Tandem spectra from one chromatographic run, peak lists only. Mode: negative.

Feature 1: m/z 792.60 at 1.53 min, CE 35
peak_mz	Intensity
326.20	0.35
336.20	0.44
404.18	0.31
442.00	0.31
452.05	0.79
460.42	0.79
462.47	0.29
497.95	0.29
500.13	0.39
520.19	0.46
558.08	0.29
560.03	0.36
566.57	0.39
608.55	0.51
666.69	0.31
686.52	0.36
772.71	0.39
792.78	1.00

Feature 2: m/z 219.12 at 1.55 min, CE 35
peak_mz	Intensity
155.46	0.02
156.24	0.07
156.50	0.04
170.15	0.04
172.43	1.00

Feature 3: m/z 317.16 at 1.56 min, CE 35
peak_mz	Intensity
112.28	1.00
174.53	0.03
248.29	0.09

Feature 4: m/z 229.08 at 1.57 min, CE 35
peak_mz	Intensity
102.23	1.00
140.40	0.23
144.18	0.03
160.60	0.14
166.37	0.25
170.32	0.20
180.31	0.27
182.50	0.17
188.41	0.15
208.71	0.08

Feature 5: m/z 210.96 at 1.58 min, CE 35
peak_mz	Intensity
116.16	0.05
142.32	0.06
150.20	0.02
152.22	0.08
155.27	0.03
156.45	0.07
166.52	0.07
170.29	0.04
171.02	0.02
172.48	1.00

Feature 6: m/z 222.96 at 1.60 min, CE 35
peak_mz	Intensity
110.11	0.09
116.26	0.24
118.44	0.08
120.00	0.09
136.41	0.10
140.40	0.08
154.39	0.41
155.44	0.17
158.17	0.19
176.40	0.25
178.40	0.29
182.18	0.50
184.13	0.15
185.18	0.10
186.44	1.00
194.51	0.09
202.36	0.53
204.52	0.21

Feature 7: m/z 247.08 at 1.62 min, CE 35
peak_mz	Intensity
118.62	0.11
130.30	0.53
131.40	0.06
156.50	0.07
166.08	0.08
176.41	0.13
178.78	0.07
180.33	1.00
181.24	0.14
186.33	0.08
200.60	0.53
202.51	0.04
206.80	0.25
210.41	0.04
226.37	0.17

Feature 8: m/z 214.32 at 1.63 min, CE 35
peak_mz	Intensity
130.41	0.05
149.21	0.05
155.39	1.00
156.23	0.22
157.37	0.04

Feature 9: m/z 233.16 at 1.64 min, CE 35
peak_mz	Intensity
110.45	0.08
164.18	0.05
168.23	0.45
174.51	0.17
186.48	1.00
192.25	0.23
204.47	0.41
214.32	0.28

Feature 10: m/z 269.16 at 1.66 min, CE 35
peak_mz	Intensity
118.40	0.43
152.76	0.78
154.51	0.39
164.81	0.26
180.20	0.87
200.55	0.35
205.94	0.43
206.44	0.35
222.45	0.35
228.16	0.48
248.26	0.91
248.73	1.00
250.39	0.30

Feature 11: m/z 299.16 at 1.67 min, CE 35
peak_mz	Intensity
213.24	0.33
299.26	1.00

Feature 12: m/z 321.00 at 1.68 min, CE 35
peak_mz	Intensity
114.20	0.26
162.29	0.24
164.26	0.16
204.33	0.23
208.21	0.12
220.45	0.10
232.24	0.24
234.31	0.19
236.45	0.10
240.34	0.11
246.05	0.12
260.39	1.00
261.17	0.08
274.32	0.10
280.42	0.19
300.35	0.34
302.38	0.15
321.37	0.23

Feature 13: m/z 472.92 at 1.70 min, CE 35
peak_mz	Intensity
298.20	1.00
299.37	0.53
300.45	0.18
308.39	0.16
312.32	0.12
314.52	0.11
326.48	0.08
328.55	0.68
332.55	0.11
346.44	0.16
348.45	0.40
352.40	0.09
372.56	0.16
392.39	0.41
394.52	0.09
432.37	0.09
452.43	0.26
454.69	0.19

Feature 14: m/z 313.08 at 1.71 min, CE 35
peak_mz	Intensity
118.38	0.07
144.27	0.03
164.30	0.03
189.10	0.04
208.43	0.10
228.20	0.02
232.50	0.03
248.51	0.07
252.36	0.13
264.07	0.02
268.33	1.00
269.32	0.03
272.24	0.07
280.27	0.02
292.25	0.04
294.36	0.04
313.20	0.03

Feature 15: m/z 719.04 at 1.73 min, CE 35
peak_mz	Intensity
334.44	0.33
364.56	0.30
366.29	0.33
390.90	0.23
410.36	0.47
422.49	0.23
426.38	0.53
450.46	0.33
454.68	0.30
484.40	0.47
498.36	0.30
514.40	0.50
516.40	0.37
540.47	1.00
572.49	0.53
574.78	0.40
594.64	0.47
698.56	0.33

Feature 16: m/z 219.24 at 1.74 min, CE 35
peak_mz	Intensity
110.17	0.03
144.37	0.03
156.46	0.14
160.14	0.03
171.40	0.09
172.45	1.00
174.36	0.03
178.28	0.06
198.42	0.05

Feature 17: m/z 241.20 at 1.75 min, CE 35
peak_mz	Intensity
116.26	0.27
132.36	0.65
136.36	0.28
152.26	0.26
154.43	0.32
156.45	0.23
166.26	0.22
168.33	0.26
172.87	0.11
176.37	0.35
178.35	0.34
180.25	0.24
194.27	0.18
196.37	1.00
197.01	0.09
204.20	0.05
220.42	0.56
222.42	0.38

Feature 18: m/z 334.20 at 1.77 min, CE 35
peak_mz	Intensity
103.41	1.00
104.04	0.12
114.37	0.32
129.24	0.09
158.33	0.10
159.47	0.15
171.40	0.60
180.33	0.09
201.30	0.34
202.32	0.13
229.34	0.15
232.55	0.08
249.04	0.14
254.16	0.09
287.56	0.09
290.31	0.15
313.57	0.32
315.58	0.18

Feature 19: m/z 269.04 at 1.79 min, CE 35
peak_mz	Intensity
118.32	1.00
136.40	0.13
164.52	0.60
180.24	0.22
180.75	0.28
182.48	0.20
188.72	0.23
200.19	0.27
200.52	0.10
206.24	0.15
206.60	0.88
220.57	0.15
222.48	0.25
224.27	0.53
224.88	0.20
228.55	0.37
248.45	0.40
269.27	0.15

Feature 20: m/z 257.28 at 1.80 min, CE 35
peak_mz	Intensity
114.40	0.28
128.26	0.26
152.35	0.38
154.24	0.62
166.22	0.16
172.45	0.38
188.39	0.38
192.32	0.50
194.61	0.63
196.33	0.68
208.34	0.27
210.48	0.99
212.50	0.65
216.38	1.00
221.25	0.34
236.39	0.58
238.46	0.32
238.88	0.14

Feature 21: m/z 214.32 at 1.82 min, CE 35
peak_mz	Intensity
155.29	1.00
156.26	0.50
214.27	0.53

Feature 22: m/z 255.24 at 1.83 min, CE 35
peak_mz	Intensity
142.30	0.20
150.32	0.23
166.55	0.27
168.84	0.15
170.22	1.00
174.57	0.12
192.34	0.11
194.44	0.25
198.31	0.14
208.48	0.46
210.60	0.62
211.43	0.19
214.45	0.37
218.34	0.19
226.16	0.09
234.13	0.38
236.29	0.31
236.72	0.21

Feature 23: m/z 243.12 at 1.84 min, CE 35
peak_mz	Intensity
114.26	0.16
128.10	0.02
130.28	0.12
154.37	0.33
158.35	0.08
180.33	0.43
181.43	1.00
182.33	0.28
202.24	0.34
206.37	0.06
222.44	0.37
224.62	0.48
225.51	0.14

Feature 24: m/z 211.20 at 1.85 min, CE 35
peak_mz	Intensity
122.57	0.04
126.31	0.02
142.30	0.13
146.31	0.14
148.31	0.15
150.34	0.04
164.48	0.36
166.34	1.00
169.37	0.05
170.17	0.07
171.18	0.02
172.49	0.17
182.50	0.21
183.22	0.04
190.25	0.29
192.19	0.04
210.84	0.12
211.49	0.13

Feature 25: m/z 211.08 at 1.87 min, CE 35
peak_mz	Intensity
122.37	0.03
126.36	0.08
142.35	0.06
146.34	0.07
150.39	0.09
153.00	0.11
155.49	0.08
162.61	0.08
164.35	0.17
166.52	1.00
170.30	0.10
172.53	0.03
182.47	0.17
190.43	0.11
192.30	0.10
195.31	0.04

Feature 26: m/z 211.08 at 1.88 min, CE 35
peak_mz	Intensity
104.35	0.03
116.22	0.07
118.58	0.02
122.38	0.20
140.24	0.03
142.35	0.08
155.26	0.03
164.30	0.13
164.83	0.03
166.39	1.00
167.04	0.12
170.55	0.52
172.30	0.05
182.32	0.14
190.54	0.10
192.58	0.15

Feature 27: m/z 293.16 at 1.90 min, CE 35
peak_mz	Intensity
114.44	0.29
130.43	0.17
164.48	0.19
176.32	0.17
180.28	0.47
188.18	0.15
192.58	0.26
204.44	0.28
208.30	0.28
228.20	0.26
232.39	0.91
235.27	0.34
242.69	0.18
244.41	0.16
248.48	0.26
252.28	0.15
272.47	1.00
274.46	0.47

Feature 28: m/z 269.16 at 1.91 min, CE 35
peak_mz	Intensity
110.22	0.11
118.22	0.28
144.24	0.14
162.40	0.07
165.25	0.13
170.29	0.07
180.25	0.79
184.40	0.15
187.94	0.03
196.53	0.30
204.36	0.08
206.54	1.00
222.46	0.09
224.65	0.46
228.45	0.13
240.24	0.08
248.04	0.04
248.51	0.12

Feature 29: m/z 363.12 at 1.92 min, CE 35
peak_mz	Intensity
147.31	0.14
168.39	0.32
186.25	0.21
194.49	0.15
202.32	0.13
254.26	0.15
258.50	0.20
278.44	0.18
282.40	0.17
298.30	0.27
300.49	0.15
302.43	0.79
314.47	0.15
316.65	0.15
318.47	0.32
322.37	1.00
342.40	0.72
344.47	0.20

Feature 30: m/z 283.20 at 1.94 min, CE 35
peak_mz	Intensity
132.41	0.72
138.78	0.33
182.54	0.17
186.48	0.24
192.36	0.17
198.15	0.04
214.14	0.22
216.33	0.36
218.83	0.25
220.34	0.53
222.45	0.50
236.62	1.00
238.40	0.57
242.38	0.39
246.02	0.07
254.35	0.21
262.39	0.75
264.50	0.22

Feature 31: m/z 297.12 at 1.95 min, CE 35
peak_mz	Intensity
130.68	0.23
180.35	0.18
192.43	0.24
206.52	0.15
208.51	0.12
210.27	0.19
216.27	0.14
228.43	0.34
234.36	0.34
236.47	0.44
250.58	1.00
252.06	0.36
252.78	0.12
255.79	0.12
256.32	0.58
256.80	0.15
276.30	0.86
278.54	0.46

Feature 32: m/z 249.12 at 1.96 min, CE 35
peak_mz	Intensity
116.27	0.13
132.27	0.11
164.34	0.26
176.51	0.55
188.40	0.40
200.25	0.06
208.22	0.75
228.26	1.00
249.36	0.15

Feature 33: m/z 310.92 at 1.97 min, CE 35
peak_mz	Intensity
124.36	0.13
136.38	0.06
137.26	0.05
152.23	0.06
168.51	0.08
171.24	0.07
202.73	0.05
222.55	0.10
230.14	0.08
230.74	0.08
244.16	0.07
248.42	0.32
264.53	1.00
266.41	0.11
270.35	0.12
274.52	0.17
290.50	0.20
292.44	0.63

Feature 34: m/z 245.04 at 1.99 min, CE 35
peak_mz	Intensity
132.23	0.05
140.40	0.14
160.31	0.24
170.52	0.07
176.24	0.09
177.00	0.05
178.65	0.15
180.28	1.00
184.45	0.21
196.30	0.09
198.52	0.49
200.30	0.08
204.46	0.81
216.31	0.40
224.31	0.90
229.55	0.16

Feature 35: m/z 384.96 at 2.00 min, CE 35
peak_mz	Intensity
204.47	0.37
216.45	0.23
230.21	0.27
231.99	0.81
260.36	0.41
280.45	0.50
284.34	0.45
298.15	0.47
300.26	0.25
304.49	0.27
316.35	0.42
320.36	0.61
324.47	1.00
338.40	0.34
344.43	0.67
356.56	0.31
364.42	0.98
364.92	0.23

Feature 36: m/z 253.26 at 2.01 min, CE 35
peak_mz	Intensity
128.31	0.03
130.30	0.03
164.37	0.03
165.82	0.05
168.24	0.04
174.32	0.12
190.47	0.14
192.36	0.02
204.49	0.03
206.46	0.14
208.49	1.00
214.45	0.03
224.78	0.03
232.51	0.11
234.03	0.03
234.44	0.10

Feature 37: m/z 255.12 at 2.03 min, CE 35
peak_mz	Intensity
120.24	0.50
132.53	0.25
142.06	0.15
152.41	0.13
158.28	0.20
164.06	0.07
166.34	0.24
170.46	0.68
182.50	0.16
186.37	0.14
190.32	0.27
192.66	0.94
194.53	0.60
208.38	0.86
210.46	1.00
214.33	0.98
233.90	0.08
234.38	0.27

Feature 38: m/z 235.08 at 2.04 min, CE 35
peak_mz	Intensity
108.14	0.05
126.41	0.18
130.31	0.08
140.40	0.09
142.29	0.13
150.41	0.22
166.39	0.08
170.28	0.30
171.59	0.08
186.35	0.15
188.32	0.10
194.30	0.26
204.40	0.52
206.25	0.38
206.94	0.11
214.39	1.00
216.35	0.20
235.44	0.08

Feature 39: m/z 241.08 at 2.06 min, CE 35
peak_mz	Intensity
116.27	0.32
128.29	0.25
132.28	0.83
136.28	0.27
142.23	0.13
150.33	0.54
154.38	0.44
156.12	0.15
164.52	0.15
168.45	0.11
172.79	0.14
176.40	0.10
178.48	0.20
180.14	0.03
196.62	1.00
200.52	0.15
220.44	0.52
222.46	0.30

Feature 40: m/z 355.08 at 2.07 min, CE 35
peak_mz	Intensity
148.45	0.37
171.41	0.14
180.37	0.15
182.06	0.21
186.20	0.11
196.53	0.11
204.39	0.43
208.43	0.14
210.37	0.32
230.40	0.36
236.51	0.14
248.84	0.20
266.22	0.17
270.47	0.28
274.57	0.23
294.32	0.26
314.49	1.00
334.43	0.72

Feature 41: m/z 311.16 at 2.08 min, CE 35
peak_mz	Intensity
140.88	0.16
166.25	0.24
194.57	0.16
204.46	0.13
208.47	0.13
210.60	0.21
220.31	0.33
222.42	0.31
226.19	0.31
228.45	0.19
230.36	0.25
238.42	0.20
266.48	0.37
270.37	0.37
274.26	0.60
282.14	0.14
290.30	0.27
292.40	1.00

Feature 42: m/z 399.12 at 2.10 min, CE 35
peak_mz	Intensity
112.54	0.17
142.34	0.22
148.20	0.13
204.55	0.20
272.55	0.15
274.32	0.11
294.13	0.11
298.11	0.07
316.46	0.10
318.37	0.29
330.41	0.09
334.44	0.07
338.50	0.12
352.65	0.37
354.57	1.00
358.48	0.26
378.40	0.40
380.45	0.14

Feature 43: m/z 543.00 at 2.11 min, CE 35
peak_mz	Intensity
256.63	0.06
314.50	0.08
318.54	0.08
330.46	0.09
338.51	0.06
358.35	0.14
360.27	0.07
374.65	0.06
378.43	0.08
398.42	0.10
436.54	0.06
462.68	0.32
474.64	0.10
482.48	0.07
502.46	0.11
504.69	0.07
522.49	0.08
542.79	1.00

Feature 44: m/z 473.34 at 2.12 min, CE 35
peak_mz	Intensity
204.51	0.28
266.62	0.12
414.96	0.02
415.67	0.03
442.70	0.22
456.64	1.00

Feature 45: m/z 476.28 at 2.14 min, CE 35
peak_mz	Intensity
205.40	0.15
264.72	0.12
278.62	1.00
302.34	0.09
403.66	0.07
459.62	0.18

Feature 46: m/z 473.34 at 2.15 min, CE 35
peak_mz	Intensity
204.59	1.00
266.50	0.71
440.44	0.16
456.67	0.96
457.72	0.20

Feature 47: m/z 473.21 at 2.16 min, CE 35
peak_mz	Intensity
204.39	0.44
204.81	0.33
266.51	0.71
442.54	0.30
456.67	1.00
457.64	0.36

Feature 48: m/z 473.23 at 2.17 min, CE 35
peak_mz	Intensity
204.67	1.00
266.54	0.50
400.57	0.20
456.66	0.58

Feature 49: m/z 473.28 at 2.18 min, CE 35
peak_mz	Intensity
266.52	1.00

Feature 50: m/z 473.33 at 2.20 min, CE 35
peak_mz	Intensity
204.72	0.54
266.28	0.64
442.68	0.15
456.55	1.00
457.65	0.13

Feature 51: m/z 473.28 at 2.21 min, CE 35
peak_mz	Intensity
204.68	0.67
266.76	0.57
456.73	1.00
457.89	0.15

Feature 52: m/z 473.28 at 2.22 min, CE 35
peak_mz	Intensity
266.56	1.00

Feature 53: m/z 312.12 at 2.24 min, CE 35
peak_mz	Intensity
138.40	0.70
143.04	0.26
163.20	0.32
168.36	0.32
192.48	0.18
197.28	0.37
209.47	0.18
227.28	0.14
236.29	0.11
249.36	1.00
253.05	0.05
265.49	0.44
267.68	0.19
271.16	0.46
291.26	0.18
293.77	0.44
296.17	0.11

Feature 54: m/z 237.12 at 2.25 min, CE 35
peak_mz	Intensity
104.42	0.08
130.32	0.50
132.02	0.09
148.46	0.04
152.23	0.26
156.48	0.03
164.52	0.09
170.40	0.05
172.37	0.43
179.54	0.03
180.50	0.17
192.36	0.08
196.39	0.22
200.32	0.32
208.44	1.00
216.48	0.54
237.18	0.04

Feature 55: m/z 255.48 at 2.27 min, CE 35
peak_mz	Intensity
201.19	0.37
219.21	1.00
220.33	0.04
255.10	0.05

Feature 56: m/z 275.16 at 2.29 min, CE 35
peak_mz	Intensity
120.35	0.08
140.44	0.10
146.46	0.09
152.50	0.11
166.33	0.15
170.40	0.20
178.43	0.14
190.36	0.32
194.46	0.09
206.41	0.12
214.46	0.40
226.66	0.16
228.26	0.10
230.39	0.38
234.24	0.21
246.40	0.15
254.39	1.00
256.25	0.09

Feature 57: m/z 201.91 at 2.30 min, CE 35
peak_mz	Intensity
164.17	1.00
166.18	0.43

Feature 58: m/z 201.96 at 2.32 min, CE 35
peak_mz	Intensity
164.13	1.00
166.27	0.31
202.18	0.04

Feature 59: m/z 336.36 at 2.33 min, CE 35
peak_mz	Intensity
118.32	1.00
144.22	0.07
162.47	0.16
163.44	0.09
171.28	0.04
209.95	0.03
232.45	0.05
244.56	0.04
262.06	0.03
288.45	0.04
289.49	0.06
297.50	0.03
298.05	0.06
299.30	0.04
300.19	0.09
316.51	0.14
318.63	0.07
336.42	0.26

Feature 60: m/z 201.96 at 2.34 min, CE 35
peak_mz	Intensity
164.32	1.00
165.96	0.28
166.44	0.10

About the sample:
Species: Mus musculus
Acquired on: ABI Sciex 5500 QTrap
Sample: method: EMS with IDA, negative mode, C18; time: embryonic day 18.5; material: embryonic eye lens; genotype: Gpx4 knockout; sample source: Eye lens tissue; chromatography: Reversed phase; Thermo Accucore C18 (100 x 4.6mm, 2um)
Project: Deficiency in glutathione peroxidase 4 (GPX4) results in abnormal lens development and newborn cataract
Repository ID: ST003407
